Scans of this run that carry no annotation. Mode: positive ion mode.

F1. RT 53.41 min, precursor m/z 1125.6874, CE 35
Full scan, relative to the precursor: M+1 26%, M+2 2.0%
995.675:8 996.572:6 1038.736:4 1039.705:4 1065.905:10 1066.704:100 1067.643:97 1096.743:5 1106.653:24 1107.687:25

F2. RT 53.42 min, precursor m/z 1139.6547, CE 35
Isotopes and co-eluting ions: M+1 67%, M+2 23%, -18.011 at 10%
1080.981:9 1081.622:100 1121.646:42

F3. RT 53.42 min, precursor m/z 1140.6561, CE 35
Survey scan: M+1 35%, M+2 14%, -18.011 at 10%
1010.542:5 1011.546:4 1081.656:100 1082.658:95 1121.676:40 1122.647:40

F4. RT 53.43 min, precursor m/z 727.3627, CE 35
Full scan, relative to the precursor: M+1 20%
359.838:29 382.142:26 531.519:32 597.452:100 598.650:39 614.507:75 681.330:82 681.938:69 691.313:35 709.281:45

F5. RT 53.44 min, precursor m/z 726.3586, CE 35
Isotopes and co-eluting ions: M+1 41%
523.459:29 596.527:82 601.330:25 608.439:32 613.563:100 614.566:52 662.959:25 706.723:25 707.543:47 708.443:77

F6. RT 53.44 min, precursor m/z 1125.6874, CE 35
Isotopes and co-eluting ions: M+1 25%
995.661:6 996.684:5 1066.647:100 1067.662:68 1106.664:20 1107.698:17

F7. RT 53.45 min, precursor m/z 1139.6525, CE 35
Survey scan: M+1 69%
1010.673:4 1081.615:100 1121.638:39

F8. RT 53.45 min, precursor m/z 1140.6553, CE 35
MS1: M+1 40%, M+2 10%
1010.702:5 1011.563:4 1081.652:93 1082.645:100 1121.676:36 1122.674:41

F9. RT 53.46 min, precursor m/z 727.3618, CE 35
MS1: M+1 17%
468.558:13 471.473:21 597.278:100 610.622:12 614.431:29 615.169:27 670.787:25 681.568:94 690.403:15 708.811:41

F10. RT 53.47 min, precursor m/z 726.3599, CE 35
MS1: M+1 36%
318.206:18 470.444:25 500.534:19 523.579:19 581.568:23 597.444:24 612.364:19 613.455:100 622.459:18 707.718:54

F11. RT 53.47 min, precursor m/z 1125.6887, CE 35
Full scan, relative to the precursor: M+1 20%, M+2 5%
995.657:8 996.641:6 1066.155:18 1066.849:100 1067.741:72 1106.674:22 1107.760:23

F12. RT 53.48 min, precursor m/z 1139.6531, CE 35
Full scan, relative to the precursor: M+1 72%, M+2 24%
1010.492:4 1081.615:100 1121.620:38

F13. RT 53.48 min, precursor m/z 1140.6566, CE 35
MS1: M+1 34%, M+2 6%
1010.540:4 1081.653:100 1082.635:71 1121.647:35 1122.654:29

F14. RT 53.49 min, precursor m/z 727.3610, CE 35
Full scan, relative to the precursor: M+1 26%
449.384:20 499.412:18 583.082:14 597.439:100 614.670:20 615.454:36 632.856:20 662.896:14 681.591:30 708.450:26

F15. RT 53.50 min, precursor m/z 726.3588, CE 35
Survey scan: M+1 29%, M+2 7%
376.464:25 486.212:23 560.393:30 581.666:24 609.423:69 611.891:38 613.478:100 691.588:22 707.657:96 708.420:42

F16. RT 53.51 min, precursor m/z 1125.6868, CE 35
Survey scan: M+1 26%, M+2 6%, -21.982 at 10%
995.643:6 1066.603:100 1067.646:52 1106.688:23 1107.779:12

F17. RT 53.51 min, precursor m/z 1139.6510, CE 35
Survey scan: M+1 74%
1081.579:100 1121.693:38

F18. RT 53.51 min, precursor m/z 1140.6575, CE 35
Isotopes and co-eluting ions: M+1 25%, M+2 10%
1010.624:4 1011.651:4 1081.673:96 1082.647:100 1121.682:36 1122.720:40

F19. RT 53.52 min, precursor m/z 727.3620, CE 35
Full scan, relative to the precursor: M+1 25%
516.306:45 527.622:71 597.449:100 609.365:45 614.704:43 615.646:49 629.372:31 681.595:64 708.538:73 709.344:44

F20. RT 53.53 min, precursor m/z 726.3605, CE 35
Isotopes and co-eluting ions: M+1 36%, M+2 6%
457.365:10 469.206:8 481.285:8 500.611:11 596.393:100 613.504:51 614.630:17 627.829:17 707.692:75 708.379:33

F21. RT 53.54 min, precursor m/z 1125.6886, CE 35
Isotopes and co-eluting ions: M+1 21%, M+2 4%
995.713:8 996.668:5 1066.149:24 1066.833:100 1067.735:66 1096.674:4 1106.661:24 1107.685:21

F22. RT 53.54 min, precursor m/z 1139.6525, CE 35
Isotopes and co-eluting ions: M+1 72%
1081.623:100 1121.623:38

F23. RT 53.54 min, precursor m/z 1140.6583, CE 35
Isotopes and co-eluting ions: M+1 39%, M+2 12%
1010.617:4 1081.651:100 1082.639:72 1121.683:36 1122.652:30

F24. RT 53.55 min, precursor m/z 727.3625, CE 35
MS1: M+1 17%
514.311:15 517.602:21 559.634:24 597.334:100 614.460:78 659.552:27 681.392:34 699.264:21 708.290:28 709.435:65

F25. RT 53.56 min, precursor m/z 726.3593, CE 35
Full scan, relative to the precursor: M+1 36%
287.018:13 295.310:15 526.225:24 573.563:17 582.118:16 613.478:100 640.382:15 694.478:14 707.206:14 708.594:15

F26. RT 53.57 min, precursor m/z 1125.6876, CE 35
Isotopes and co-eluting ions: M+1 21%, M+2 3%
995.633:7 996.709:6 1066.640:100 1067.646:89 1096.661:4 1097.781:4 1106.638:21 1107.650:24

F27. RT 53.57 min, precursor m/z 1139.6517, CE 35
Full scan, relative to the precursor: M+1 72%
1010.679:4 1081.598:100 1121.644:39

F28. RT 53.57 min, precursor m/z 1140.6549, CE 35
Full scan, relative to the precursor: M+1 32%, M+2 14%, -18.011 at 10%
1081.602:100 1082.610:82 1121.659:36 1122.659:37

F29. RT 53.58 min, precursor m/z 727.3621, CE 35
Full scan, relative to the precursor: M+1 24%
532.611:29 597.582:100 614.241:34 615.644:34 616.747:38 638.519:39 640.818:26 681.510:90 708.472:99 709.525:55

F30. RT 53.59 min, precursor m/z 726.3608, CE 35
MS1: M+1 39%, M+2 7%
297.234:30 596.407:68 609.369:23 612.940:88 613.680:71 614.377:21 632.496:19 697.632:26 707.359:22 708.359:100

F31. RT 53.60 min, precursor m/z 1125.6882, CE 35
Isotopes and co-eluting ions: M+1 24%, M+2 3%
995.708:8 996.800:5 1066.626:100 1067.668:78 1106.688:22 1107.702:21

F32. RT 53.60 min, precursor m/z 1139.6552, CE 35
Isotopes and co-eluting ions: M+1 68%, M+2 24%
1010.511:5 1081.046:10 1081.669:100 1121.647:44

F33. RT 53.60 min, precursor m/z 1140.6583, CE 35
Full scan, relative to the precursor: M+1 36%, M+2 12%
1081.653:100 1082.663:73 1121.677:35 1122.703:30

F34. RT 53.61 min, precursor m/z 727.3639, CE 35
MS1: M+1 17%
485.413:11 523.634:9 596.261:18 597.377:46 614.612:42 615.693:17 638.700:20 681.617:100 708.819:30 709.570:24

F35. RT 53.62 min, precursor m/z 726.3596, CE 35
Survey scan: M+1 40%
291.289:16 442.307:18 469.057:15 596.385:18 613.508:100 614.621:14 654.523:15 707.517:26 708.616:22 709.398:11

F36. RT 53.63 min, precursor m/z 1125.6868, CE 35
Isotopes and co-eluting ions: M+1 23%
995.629:8 996.720:5 1066.096:20 1066.723:100 1067.649:70 1096.629:4 1106.633:26 1107.668:18

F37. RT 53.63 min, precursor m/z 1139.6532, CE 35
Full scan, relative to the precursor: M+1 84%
1010.708:4 1081.612:100 1121.625:36

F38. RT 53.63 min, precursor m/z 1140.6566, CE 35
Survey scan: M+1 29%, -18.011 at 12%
1010.585:4 1081.677:100 1082.675:83 1121.675:36 1122.670:37

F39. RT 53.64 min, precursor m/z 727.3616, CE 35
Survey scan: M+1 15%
385.106:8 534.776:9 591.256:10 597.493:89 608.528:18 610.254:10 613.945:19 614.919:14 681.691:53 708.815:100

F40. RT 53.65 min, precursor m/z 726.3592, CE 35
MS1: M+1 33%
526.502:6 596.331:100 597.584:8 609.345:7 613.323:23 614.881:5 707.398:7 708.123:88

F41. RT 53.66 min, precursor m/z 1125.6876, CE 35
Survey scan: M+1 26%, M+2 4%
995.676:4 996.697:6 1066.652:97 1067.675:100 1106.717:19 1107.735:21

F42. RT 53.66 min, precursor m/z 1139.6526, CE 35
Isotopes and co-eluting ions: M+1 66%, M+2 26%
1010.601:5 1081.034:11 1081.656:100 1121.597:43

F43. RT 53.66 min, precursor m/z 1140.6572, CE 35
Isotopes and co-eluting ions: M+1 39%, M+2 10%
1011.688:5 1081.672:100 1082.674:98 1121.672:37 1122.645:37

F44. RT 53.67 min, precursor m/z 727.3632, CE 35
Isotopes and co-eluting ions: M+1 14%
457.455:28 471.358:21 597.448:90 614.496:87 615.198:41 641.507:27 681.750:81 708.776:100 709.655:28 719.008:34

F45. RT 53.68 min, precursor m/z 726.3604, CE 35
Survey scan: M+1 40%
277.332:23 464.117:28 547.711:20 595.660:53 596.531:57 597.841:22 613.426:100 658.934:26 707.465:75 708.420:55

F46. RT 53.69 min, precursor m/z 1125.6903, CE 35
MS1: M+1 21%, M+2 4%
995.756:7 1066.633:100 1067.672:63 1106.697:24 1107.672:16

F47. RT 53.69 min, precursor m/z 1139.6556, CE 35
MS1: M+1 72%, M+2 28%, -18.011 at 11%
1010.508:4 1081.603:100 1121.687:37

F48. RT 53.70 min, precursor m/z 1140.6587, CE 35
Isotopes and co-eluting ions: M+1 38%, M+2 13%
1081.651:100 1082.669:98 1121.655:36 1122.652:39

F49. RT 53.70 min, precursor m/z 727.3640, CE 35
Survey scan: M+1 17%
275.203:13 420.395:15 445.418:18 566.400:20 597.472:100 614.398:32 629.428:11 681.782:45 708.518:46 709.414:37

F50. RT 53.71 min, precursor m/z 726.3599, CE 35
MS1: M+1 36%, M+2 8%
204.996:15 529.304:32 597.831:21 611.435:16 613.560:100 639.556:17 669.481:14 679.728:16 707.550:24 708.366:52

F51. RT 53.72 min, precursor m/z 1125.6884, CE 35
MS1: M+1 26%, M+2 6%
995.671:6 1066.595:100 1067.655:47 1106.627:22 1107.697:12

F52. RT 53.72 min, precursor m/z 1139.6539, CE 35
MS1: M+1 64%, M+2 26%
1081.573:100 1121.599:38

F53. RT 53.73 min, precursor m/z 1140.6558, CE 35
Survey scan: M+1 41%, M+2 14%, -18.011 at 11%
1011.600:4 1081.640:100 1082.649:82 1121.627:41 1122.646:33

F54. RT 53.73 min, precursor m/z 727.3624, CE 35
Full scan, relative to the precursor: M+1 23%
306.370:17 463.151:16 527.566:16 597.522:43 610.435:17 614.535:45 639.453:20 669.405:21 681.625:100 708.702:35

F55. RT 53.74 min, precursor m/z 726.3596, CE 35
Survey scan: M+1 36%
321.309:26 333.186:34 513.409:41 596.393:60 609.377:35 612.304:55 613.300:57 614.744:47 707.290:36 708.423:100

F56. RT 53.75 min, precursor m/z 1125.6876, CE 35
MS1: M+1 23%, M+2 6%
995.640:6 996.643:4 1066.597:100 1067.642:78 1106.699:23 1107.678:21

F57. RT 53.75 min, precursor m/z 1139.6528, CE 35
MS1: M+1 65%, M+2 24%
1010.553:4 1081.598:100 1121.646:36

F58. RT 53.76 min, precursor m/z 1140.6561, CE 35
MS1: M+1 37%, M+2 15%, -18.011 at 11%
1010.585:4 1081.650:88 1082.651:100 1121.689:28 1122.724:38

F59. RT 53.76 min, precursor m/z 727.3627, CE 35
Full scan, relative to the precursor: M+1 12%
374.108:25 527.549:21 597.475:100 613.635:32 614.551:37 639.418:21 681.542:83 708.687:74 709.531:36 713.980:29

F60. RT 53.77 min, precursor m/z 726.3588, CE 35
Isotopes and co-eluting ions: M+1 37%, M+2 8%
287.305:12 468.328:11 573.070:10 596.492:56 609.904:10 612.509:9 613.377:100 614.435:34 707.528:65 708.489:52

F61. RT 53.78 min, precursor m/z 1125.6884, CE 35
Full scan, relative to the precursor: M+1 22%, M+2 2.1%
995.630:6 996.660:5 1066.595:100 1067.663:64 1096.722:4 1106.644:22 1107.676:17

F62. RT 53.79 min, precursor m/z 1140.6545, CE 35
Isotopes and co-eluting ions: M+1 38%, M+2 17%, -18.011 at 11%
1081.615:90 1082.633:100 1121.651:33 1122.637:42

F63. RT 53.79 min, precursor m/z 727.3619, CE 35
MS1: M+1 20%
311.255:28 485.248:20 513.704:35 597.410:100 614.381:25 615.267:22 666.154:29 681.545:79 708.607:79 709.253:33

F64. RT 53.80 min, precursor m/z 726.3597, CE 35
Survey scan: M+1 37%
462.367:11 545.409:11 596.359:30 609.344:20 612.534:16 613.429:100 614.448:16 698.984:22 707.406:22 708.210:34

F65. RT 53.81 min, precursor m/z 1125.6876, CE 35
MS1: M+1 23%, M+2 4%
995.640:7 996.602:5 1039.640:4 1066.593:100 1067.673:87 1106.627:23 1107.710:23

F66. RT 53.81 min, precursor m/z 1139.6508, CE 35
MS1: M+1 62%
1081.578:100 1121.607:34

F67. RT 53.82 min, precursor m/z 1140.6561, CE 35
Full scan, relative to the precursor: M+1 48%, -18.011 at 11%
1081.614:100 1082.647:79 1121.652:43 1122.639:31

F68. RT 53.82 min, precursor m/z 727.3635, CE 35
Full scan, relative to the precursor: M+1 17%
269.031:39 328.198:36 415.052:33 485.361:26 511.833:60 597.519:88 614.387:47 615.735:50 707.620:29 709.133:100

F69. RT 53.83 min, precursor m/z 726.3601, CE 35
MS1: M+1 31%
442.030:23 447.394:20 469.474:20 596.755:25 613.320:75 614.148:21 676.054:24 680.379:28 707.425:100 708.590:33

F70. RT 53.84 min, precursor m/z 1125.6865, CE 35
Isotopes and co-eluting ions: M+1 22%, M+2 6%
995.704:7 996.659:4 1066.656:100 1067.657:66 1106.702:23 1107.735:17

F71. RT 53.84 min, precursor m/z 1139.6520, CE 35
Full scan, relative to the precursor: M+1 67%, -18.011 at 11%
1010.620:5 1081.599:100 1121.625:40

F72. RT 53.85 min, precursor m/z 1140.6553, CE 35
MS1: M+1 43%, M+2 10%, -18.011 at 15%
1010.605:5 1081.673:100 1082.638:99 1121.698:38 1122.671:36

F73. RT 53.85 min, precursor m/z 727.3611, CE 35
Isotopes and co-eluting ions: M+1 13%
437.388:12 597.375:100 614.507:49 615.485:14 627.867:23 667.419:11 681.813:60 695.278:16 708.869:21 709.695:31

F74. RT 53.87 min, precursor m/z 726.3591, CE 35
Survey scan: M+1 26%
484.889:34 515.107:40 596.498:72 612.416:46 613.612:100 614.604:31 627.635:33 694.684:28 707.516:76 708.463:60

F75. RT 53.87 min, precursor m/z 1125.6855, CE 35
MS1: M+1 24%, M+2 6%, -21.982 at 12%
995.670:6 996.594:5 1066.598:100 1067.655:71 1106.657:23 1107.702:18

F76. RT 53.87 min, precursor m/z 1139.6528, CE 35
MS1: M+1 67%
1010.452:5 1081.578:100 1121.628:39

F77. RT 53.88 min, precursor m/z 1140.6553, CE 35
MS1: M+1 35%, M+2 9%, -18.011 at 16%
1010.639:4 1081.677:100 1082.647:79 1121.681:36 1122.732:33

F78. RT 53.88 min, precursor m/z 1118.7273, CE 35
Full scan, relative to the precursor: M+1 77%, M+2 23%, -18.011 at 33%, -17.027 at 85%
763.576:78 809.239:30 930.424:60 932.927:30 962.630:36 1007.357:54 1008.451:49 1074.229:56 1089.761:81 1091.592:100

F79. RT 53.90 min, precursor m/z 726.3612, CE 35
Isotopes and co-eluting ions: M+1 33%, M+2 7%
582.581:5 596.446:100 609.267:5 613.216:28 707.518:10 708.321:59

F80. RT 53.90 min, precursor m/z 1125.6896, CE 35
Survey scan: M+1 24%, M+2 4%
995.643:7 1066.603:100 1067.708:41 1106.682:23 1107.699:12

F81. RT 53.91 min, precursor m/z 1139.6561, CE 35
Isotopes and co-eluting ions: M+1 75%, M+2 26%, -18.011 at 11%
1081.628:100 1121.632:40

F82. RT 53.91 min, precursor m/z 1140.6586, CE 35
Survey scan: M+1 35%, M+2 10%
1010.704:4 1081.648:100 1082.653:92 1121.645:37 1122.683:38

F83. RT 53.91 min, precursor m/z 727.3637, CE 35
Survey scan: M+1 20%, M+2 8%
209.212:14 448.991:15 497.445:24 540.930:17 597.518:100 609.477:15 681.462:26 682.140:24 707.910:22 709.433:69

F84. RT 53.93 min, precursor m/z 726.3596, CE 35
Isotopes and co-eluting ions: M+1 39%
357.304:8 596.441:100 611.292:19 613.349:75 614.041:7 627.326:11 655.093:16 694.218:10 707.786:92 708.582:55

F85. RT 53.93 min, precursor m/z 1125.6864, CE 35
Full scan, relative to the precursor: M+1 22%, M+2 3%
995.674:7 996.748:6 1066.059:15 1066.742:100 1067.666:96 1096.690:5 1106.647:25 1107.732:26

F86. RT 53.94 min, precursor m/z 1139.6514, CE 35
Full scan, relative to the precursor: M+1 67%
1081.555:100 1121.610:40

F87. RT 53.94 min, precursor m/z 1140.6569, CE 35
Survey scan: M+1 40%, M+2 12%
1010.620:5 1081.662:100 1082.649:95 1121.651:37 1122.667:35

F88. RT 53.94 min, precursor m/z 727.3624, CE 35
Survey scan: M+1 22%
335.095:19 502.290:18 582.804:19 583.479:16 597.430:100 612.474:18 615.512:26 680.713:24 708.888:34 709.722:35

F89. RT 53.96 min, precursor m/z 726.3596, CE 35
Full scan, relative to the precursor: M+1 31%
514.511:18 582.307:21 596.352:42 609.423:29 613.656:100 615.390:14 681.503:21 692.488:20 707.895:32 708.664:15

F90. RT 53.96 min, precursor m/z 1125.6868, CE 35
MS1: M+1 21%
995.612:7 996.618:5 1038.596:4 1066.075:17 1066.717:100 1067.653:63 1096.717:4 1106.700:29 1107.730:15

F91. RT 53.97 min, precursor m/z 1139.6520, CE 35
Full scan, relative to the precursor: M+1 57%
1081.059:10 1081.663:100 1121.645:40

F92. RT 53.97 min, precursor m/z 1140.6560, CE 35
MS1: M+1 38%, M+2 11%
1010.617:4 1011.601:4 1081.659:100 1082.710:89 1121.665:35 1122.652:39

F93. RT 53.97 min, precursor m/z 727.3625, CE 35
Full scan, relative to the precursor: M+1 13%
373.383:31 597.425:100 607.344:23 614.271:75 615.154:25 615.841:25 681.868:49 696.128:33 708.657:87 709.499:56

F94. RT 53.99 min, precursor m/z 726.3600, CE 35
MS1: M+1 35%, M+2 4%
314.989:17 497.291:26 595.486:23 596.582:75 612.660:15 613.500:100 614.707:33 707.401:59 708.004:67 708.655:44

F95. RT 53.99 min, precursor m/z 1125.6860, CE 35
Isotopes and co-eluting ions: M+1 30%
995.682:6 996.687:5 1066.628:100 1067.644:67 1096.712:5 1106.692:22 1107.799:20

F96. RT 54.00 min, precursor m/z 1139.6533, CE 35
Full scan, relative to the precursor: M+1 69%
1081.585:100 1121.638:34

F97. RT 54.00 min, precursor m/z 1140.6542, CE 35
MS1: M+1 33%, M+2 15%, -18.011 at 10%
1010.581:4 1081.612:100 1082.655:84 1121.647:36 1122.642:33

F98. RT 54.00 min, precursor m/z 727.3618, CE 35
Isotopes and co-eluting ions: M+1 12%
451.344:22 489.325:17 519.266:21 597.336:100 610.784:29 614.497:26 615.333:23 700.917:14 708.232:30 709.112:22

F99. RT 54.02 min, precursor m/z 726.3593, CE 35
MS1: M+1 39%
233.261:17 387.670:15 433.924:15 527.159:15 596.458:91 613.507:100 680.354:31 707.454:48 708.292:58 709.311:18

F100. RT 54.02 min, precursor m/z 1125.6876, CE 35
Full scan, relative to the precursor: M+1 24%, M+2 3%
995.736:5 996.637:5 1066.650:100 1067.675:58 1106.696:23 1107.788:16

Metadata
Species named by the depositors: Brassica oleracea var. capitata
Instrument: LTQ-FT (Thermo Fisher Scientific)
Sample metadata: cultivar: Satsukiou; tissue: leaf; organism: Brassica oleracea var. capitata
Study: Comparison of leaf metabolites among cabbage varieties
